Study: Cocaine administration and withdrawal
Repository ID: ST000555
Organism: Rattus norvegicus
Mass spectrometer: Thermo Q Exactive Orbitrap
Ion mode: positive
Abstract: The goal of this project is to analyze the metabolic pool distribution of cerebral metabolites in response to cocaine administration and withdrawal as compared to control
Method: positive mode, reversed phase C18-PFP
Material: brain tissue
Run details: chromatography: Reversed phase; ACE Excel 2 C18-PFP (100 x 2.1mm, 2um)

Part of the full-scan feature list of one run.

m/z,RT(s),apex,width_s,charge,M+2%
737.2,38,5.3e4,3,-,-
887.2,38,5.2e4,3,1,-
966.0,38,5.2e4,2,-,-
724.2,38,5.1e4,3,1,-
651.5,38,5.1e4,4,-,-
777.1,38,5.1e4,3,-,-
933.3,38,5.1e4,3,-,-
874.9,38,5.1e4,3,-,-
917.2,38,4.8e4,3,-,-
858.7,38,4.8e4,2,-,-
787.8,38,4.8e4,3,-,-
697.0,38,4.8e4,5,-,-
726.8,38,4.8e4,3,-,-
568.5,38,4.7e4,1,-,-
914.1,38,4.7e4,4,-,-
552.8,38,4.7e4,1,-,-
748.6,38,4.7e4,5,1,-
832.8,38,4.7e4,5,-,-
696.0,38,4.7e4,3,-,-
757.6,38,4.6e4,2,-,-
831.1,38,4.6e4,4,1,-
669.6,38,4.6e4,2,-,-
822.0,38,4.6e4,4,-,-
987.9,38,4.6e4,4,-,-
782.8,38,4.6e4,4,1,-
759.9,38,4.5e4,3,-,-
909.5,38,4.5e4,4,-,-
502.8,38,4.5e4,2,-,-
852.4,38,4.5e4,2,-,-
613.7,38,4.4e4,6,-,-
551.6,38,4.4e4,6,-,-
849.4,38,4.3e4,4,-,-
943.1,38,4.3e4,4,-,-
902.0,38,4.3e4,2,-,-
916.2,38,4.2e4,4,-,-
581.6,38,4.2e4,2,-,-
930.6,38,4.2e4,5,-,-
563.7,38,4.2e4,3,-,-
686.5,38,4.2e4,2,-,-
657.9,38,4.2e4,3,-,-
743.1,38,4.2e4,4,-,-
490.0,38,4.2e4,3,-,-
549.5,38,4.1e4,3,-,-
659.6,38,4.1e4,3,-,-
776.0,38,4.0e4,3,-,-
676.2,38,4.0e4,3,-,-
511.8,38,3.9e4,4,-,-
577.0,38,3.8e4,3,-,-
635.7,38,3.8e4,3,-,-
543.8,38,3.8e4,2,-,-
864.8,38,3.8e4,3,-,-
493.0,38,3.8e4,3,-,-
767.5,38,3.8e4,4,-,-
523.0,38,3.7e4,6,-,-
515.3,38,3.7e4,3,-,-
710.6,38,3.7e4,5,-,-
935.7,38,3.7e4,5,-,-
587.1,38,3.7e4,3,-,-
744.1,38,3.7e4,5,-,-
838.7,38,3.6e4,3,-,-
569.7,38,3.6e4,6,-,-
680.4,38,3.5e4,2,-,-
719.6,38,3.4e4,6,-,-
854.5,38,3.4e4,3,-,-
708.1,38,3.4e4,2,-,-
482.7,38,3.2e4,3,-,-
532.0,38,3.1e4,2,-,-
980.0,38,2.8e4,4,-,-
668.7,38,2.8e4,5,-,-
427.9,38,2.8e4,4,-,-
337.2,39,8.1e4,1,-,-
316.0,39,7.6e4,2,-,-
894.5,39,7.6e4,3,-,-
983.5,39,6.4e4,2,1,-
254.1,39,6.3e4,1,-,-
859.9,39,6.0e4,2,-,-
992.1,39,5.8e4,3,-,-
622.9,39,5.7e4,2,-,-
975.4,39,5.7e4,1,1,-
990.0,39,5.4e4,4,1,-
639.6,39,5.4e4,3,-,-
590.9,39,5.2e4,3,1,-
795.9,39,5.1e4,2,1,-
607.0,39,5.0e4,3,-,-
579.8,39,5.0e4,4,-,-
918.1,39,4.9e4,4,-,-
716.9,39,4.8e4,4,-,-
799.8,39,4.6e4,3,-,-
789.6,39,4.6e4,4,1,-
994.4,39,4.4e4,3,-,-
963.3,39,4.4e4,4,-,-
632.9,39,4.3e4,2,-,-
794.6,39,4.3e4,3,-,-
805.7,39,4.2e4,4,1,-
572.0,39,4.2e4,3,-,-
878.3,39,4.1e4,4,-,-
699.5,39,4.1e4,4,1,-
649.6,39,4.0e4,2,-,-
685.3,39,3.8e4,3,-,-
637.9,39,3.7e4,3,-,-
655.9,39,3.7e4,5,-,-
713.6,39,3.6e4,1,-,-
644.7,39,3.6e4,3,-,-
882.0,39,3.5e4,4,-,-
608.1,39,3.5e4,3,-,-
973.3,39,3.4e4,3,-,-
344.0,39,3.4e4,3,-,-
486.9,39,3.3e4,9,-,-
804.4,39,3.3e4,2,-,-
735.9,39,3.2e4,5,-,-
848.4,39,3.2e4,5,-,-
758.1,39,3.1e4,3,-,-
765.7,39,3.0e4,6,-,-
247.1,39,3.0e4,2,-,-
620.9,39,2.6e4,8,-,-
465.6,39,1.2e5,1,-,-
201.1,39,1.1e5,1,-,-
231.0,39,1.1e5,1,-,-
267.0,39,9.6e4,1,-,-
288.0,39,8.7e4,2,-,-
540.0,39,8.2e4,1,-,-
606.5,39,7.5e4,3,-,-
433.6,39,7.4e4,1,-,-
821.4,39,6.9e4,3,-,-
946.9,39,6.7e4,4,1,-
862.7,39,6.5e4,3,-,-
839.2,39,6.4e4,3,1,-
914.7,39,6.3e4,4,-,-
789.2,39,6.2e4,2,-,-
966.8,39,5.9e4,3,-,-
901.4,39,5.9e4,1,-,-
664.7,39,5.8e4,5,-,-
834.7,39,5.7e4,3,-,-
918.7,39,5.6e4,3,1,-
981.2,39,5.4e4,1,1,-
481.8,39,5.4e4,3,-,-
607.7,39,5.2e4,3,-,-
681.2,39,5.2e4,2,1,-
643.5,39,5.1e4,3,-,-
853.9,39,5.1e4,3,1,-
949.1,39,5.0e4,1,-,-
679.2,39,4.7e4,2,-,-
738.3,39,4.7e4,3,-,-
773.9,39,4.7e4,2,-,-
702.9,39,4.6e4,4,-,-
957.3,39,4.5e4,3,-,-
694.2,39,4.3e4,4,-,-
369.1,39,4.2e4,1,-,-
928.8,39,4.2e4,2,1,-
812.0,39,3.9e4,4,-,-
486.5,39,3.8e4,3,-,-
521.9,39,3.8e4,4,-,-
745.9,39,3.7e4,3,-,-
251.1,39,3.7e4,2,-,-
539.1,39,3.6e4,3,-,-
881.1,39,3.6e4,3,-,-
942.2,39,3.6e4,1,-,-
973.9,39,3.5e4,2,-,-
660.1,39,3.4e4,3,-,-
786.9,39,3.4e4,6,-,-
617.1,39,3.4e4,3,-,-
758.9,39,3.3e4,3,-,-
932.2,39,3.3e4,4,-,-
993.4,39,3.1e4,1,-,-
675.2,39,3.1e4,3,-,-
755.3,39,2.8e4,2,-,-
271.9,40,1.3e5,1,-,-
361.9,40,1.1e5,2,-,-
523.8,40,9.8e4,1,-,-
544.5,40,7.7e4,3,-,-
897.7,40,6.3e4,3,-,-
611.6,40,6.0e4,2,-,-
863.9,40,5.8e4,2,-,-
553.7,40,5.2e4,3,-,-
837.6,40,5.2e4,3,-,-
948.4,40,4.7e4,3,-,-
702.0,40,4.6e4,5,-,-
108.0,40,4.5e4,2,-,-
970.7,40,4.2e4,5,-,-
844.1,40,4.1e4,6,-,-
396.9,40,4.1e4,1,-,-
500.1,40,3.6e4,5,-,-
823.8,40,3.1e4,2,-,-
683.0,40,3.1e4,5,-,-
340.9,40,6.8e4,1,-,-
245.0,40,6.2e4,2,-,-
923.2,40,4.9e4,1,-,-
412.8,40,4.7e4,4,-,-
627.6,40,4.6e4,2,-,-
403.5,40,4.6e4,1,-,-
613.0,40,4.0e4,1,-,-
271.3,40,3.8e4,1,-,-
272.9,40,8.9e4,2,-,-
362.9,40,6.3e4,2,-,-
122.2,40,4.3e4,3,-,-
276.3,40,4.0e4,4,-,-
556.3,40,3.4e4,2,-,-
431.0,40,2.8e4,4,-,-
381.2,40,2.8e4,1,-,-
299.9,41,1.2e5,2,-,-
333.8,41,1.0e5,2,-,-
306.1,41,9.6e4,2,-,-
270.0,41,7.6e4,2,-,-
207.1,41,4.7e4,2,-,-
180.1,41,1.1e5,2,-,-
174.2,41,9.6e4,2,-,-
332.9,41,4.5e4,3,-,-
226.1,41,3.2e4,2,-,-
112.3,41,2.9e4,1,-,-
356.1,41,9.3e4,2,-,-
299.1,41,3.9e4,2,-,-
312.9,41,3.9e4,2,-,-
219.1,41,3.9e4,3,-,-
374.9,42,1.2e5,3,1,-
332.0,42,1.1e5,2,-,-
252.2,42,9.0e4,2,1,-
349.2,42,7.1e4,3,-,-
464.9,42,6.6e4,2,-,-
220.0,42,6.4e4,3,-,-
201.2,42,5.7e4,3,-,-
378.1,42,5.6e4,3,-,-
374.0,42,3.8e4,5,-,-
181.0,42,1.2e5,4,-,-
187.2,42,8.0e4,4,-,-
458.6,42,7.3e4,2,1,-
481.8,42,3.6e4,2,-,-
179.2,42,3.5e4,7,-,-
233.1,42,3.3e4,3,-,-
471.6,42,3.3e4,3,-,-
345.8,42,3.2e4,2,-,-
177.2,42,3.0e4,3,-,-
383.7,43,8.8e4,3,1,16
352.9,43,8.7e4,3,1,20
261.1,43,8.3e4,3,-,-
159.1,43,8.0e4,2,-,-
359.1,43,5.7e4,2,-,-
376.7,43,5.7e4,3,-,-
268.1,43,5.6e4,2,-,-
432.6,43,5.1e4,3,-,-
213.0,43,5.1e4,3,-,-
223.1,43,3.8e4,3,-,-
182.1,43,3.4e4,4,-,-
305.2,43,3.1e4,3,-,-
489.8,43,2.7e4,2,-,-
522.6,43,1.1e5,2,1,-
304.3,43,6.1e4,2,-,-
455.0,43,5.1e4,3,-,-
284.2,43,4.6e4,3,-,-
129.2,43,4.3e4,3,-,-
262.1,43,3.3e4,3,-,-
627.8,43,3.0e4,4,-,-
511.8,43,2.9e4,2,1,-
636.4,43,2.9e4,3,-,-
880.5,43,1.1e5,3,1,-
282.9,43,1.0e5,2,-,-
197.1,43,8.6e4,3,-,-
130.4,43,6.7e4,3,-,-
620.4,43,5.2e4,2,1,-
627.5,43,4.8e4,3,-,-
954.5,43,3.8e4,2,-,-
796.0,43,2.8e4,2,-,-
977.4,43,2.8e4,3,1,-
196.0,44,1.1e5,2,-,-
796.9,44,7.3e4,2,1,-
774.5,44,6.9e4,3,-,-
264.9,44,6.0e4,3,-,-
434.8,44,5.4e4,3,1,-
612.5,44,5.1e4,3,-,-
698.1,44,4.1e4,3,-,-
879.6,44,3.7e4,3,-,-
422.9,44,3.5e4,3,-,-
787.5,44,3.4e4,3,-,-
157.2,44,3.2e4,5,-,-
643.6,44,3.2e4,2,-,-
328.2,44,7.5e4,2,1,-
446.0,44,7.4e4,2,1,-
698.9,44,6.9e4,3,-,-
666.8,44,6.0e4,3,1,-
342.1,44,5.4e4,3,-,-
325.9,44,3.1e4,4,-,-
213.8,45,1.1e5,2,-,-
288.0,45,9.7e4,2,1,-
176.1,45,6.9e4,3,-,-
337.0,45,5.9e4,3,1,-
457.2,45,3.9e4,3,-,-
229.1,45,2.6e4,2,-,-
450.1,45,2.6e4,2,-,-
230.4,46,8.9e4,3,-,-
503.9,46,6.3e4,2,-,-
207.0,46,5.0e4,2,-,-
846.7,46,4.8e4,3,1,-
123.2,46,3.8e4,5,-,-
619.9,46,3.7e4,3,-,-
270.9,46,3.3e4,5,-,-
238.1,46,6.5e4,3,-,-
944.5,46,5.0e4,2,1,-
161.1,46,8.4e4,3,-,-
676.9,46,5.9e4,5,1,-
218.2,46,3.0e4,2,-,-
235.2,47,7.4e4,3,1,-
302.0,47,7.2e4,7,-,-
123.6,47,4.8e4,2,-,-
369.8,47,4.7e4,3,-,-
266.2,47,4.6e4,2,-,-
596.9,47,4.1e4,2,1,27
277.2,47,3.2e4,3,-,-
426.9,48,1.2e5,2,-,-
247.1,48,5.9e4,4,-,-
555.5,48,4.5e4,2,-,-
276.2,48,4.3e4,2,-,-
155.1,48,4.2e4,8,-,-
856.1,48,3.6e4,4,-,-
605.9,48,3.5e4,3,-,-
775.5,48,1.0e5,5,-,-
524.2,48,4.7e4,3,-,-
524.9,48,3.8e4,3,-,-
428.7,49,1.2e5,2,-,-
775.8,49,9.7e4,4,1,11
757.9,49,9.4e4,3,-,-
775.0,49,9.2e4,3,-,-
856.6,49,7.1e4,3,1,13
428.1,49,5.7e4,3,-,-
603.9,49,4.3e4,3,1,-
503.5,49,3.0e4,2,-,-
678.9,50,1.0e5,2,1,9
486.0,50,8.4e4,2,-,-
325.0,50,7.6e4,2,-,-
990.8,50,2.8e4,3,-,-
311.2,50,2.6e4,4,1,-
217.1,50,4.1e4,7,-,-
306.1,51,1.0e5,2,1,-
810.0,51,4.0e4,1,1,-
372.0,51,2.8e4,2,-,-
269.1,51,2.7e4,2,-,-
189.1,51,2.6e4,4,-,-
123.1,51,7.6e4,3,-,-
212.2,51,6.9e4,2,-,-
295.1,52,5.9e4,2,1,-
196.1,52,3.2e4,7,-,-
149.2,52,3.2e4,16,-,-
168.1,53,9.2e4,6,-,-
391.1,53,3.1e4,2,-,-
297.0,53,3.0e4,2,-,-
129.2,53,9.7e4,2,-,-
130.2,53,7.6e4,3,-,-
351.1,53,5.6e4,4,1,21
103.2,53,4.2e4,43,-,-
648.8,54,8.9e4,2,-,-
351.3,54,5.6e4,3,1,21
739.2,54,3.2e4,2,-,-
764.8,54,7.8e4,3,1,13
152.1,54,6.6e4,4,-,-
135.1,54,5.5e4,5,-,-
683.3,54,9.5e4,3,-,-
267.2,54,5.3e4,2,1,-
180.1,55,6.9e4,8,-,-
143.2,55,5.9e4,3,-,-
337.1,55,3.2e4,3,1,-
220.1,55,2.7e4,7,-,-
249.1,56,9.4e4,2,1,-
368.9,56,4.1e4,2,-,-
212.1,56,3.6e4,2,-,-
514.8,56,3.6e4,3,1,-
849.8,56,2.8e4,3,1,-
416.1,56,4.5e4,3,-,-
194.1,56,3.8e4,4,-,-
391.1,56,3.6e4,2,-,-
224.1,56,3.1e4,8,-,-
832.8,56,3.1e4,3,-,-
231.1,56,2.8e4,5,-,-
257.1,57,1.2e5,2,1,-
256.2,57,5.3e4,2,-,-
348.2,57,3.2e4,2,1,-
239.1,57,2.9e4,2,-,-
648.7,57,6.0e4,2,1,-
277.3,57,4.1e4,2,-,-
720.1,57,2.6e4,3,1,-
207.1,57,7.9e4,2,1,-
247.2,57,5.1e4,2,-,-
534.1,58,8.5e4,2,1,12
209.1,58,7.4e4,3,-,-
178.0,58,7.8e4,3,-,-
360.7,59,7.9e4,2,1,-
319.0,59,3.4e4,2,-,-
285.9,59,3.2e4,4,-,-
521.8,59,2.8e4,2,-,-
305.1,59,2.6e4,3,-,-
194.8,60,5.1e4,2,-,-
233.1,60,2.7e4,3,-,-
212.1,60,9.1e4,2,1,-
265.1,60,7.5e4,2,-,-
157.2,60,5.0e4,3,-,-
425.0,60,4.9e4,2,1,-
273.8,60,3.0e4,2,-,-
238.1,60,2.8e4,5,-,-
946.0,61,1.2e5,2,1,11
219.2,61,3.7e4,3,-,-
487.7,61,3.0e4,4,-,-
224.1,61,2.7e4,7,-,-
926.8,62,5.4e4,4,1,-
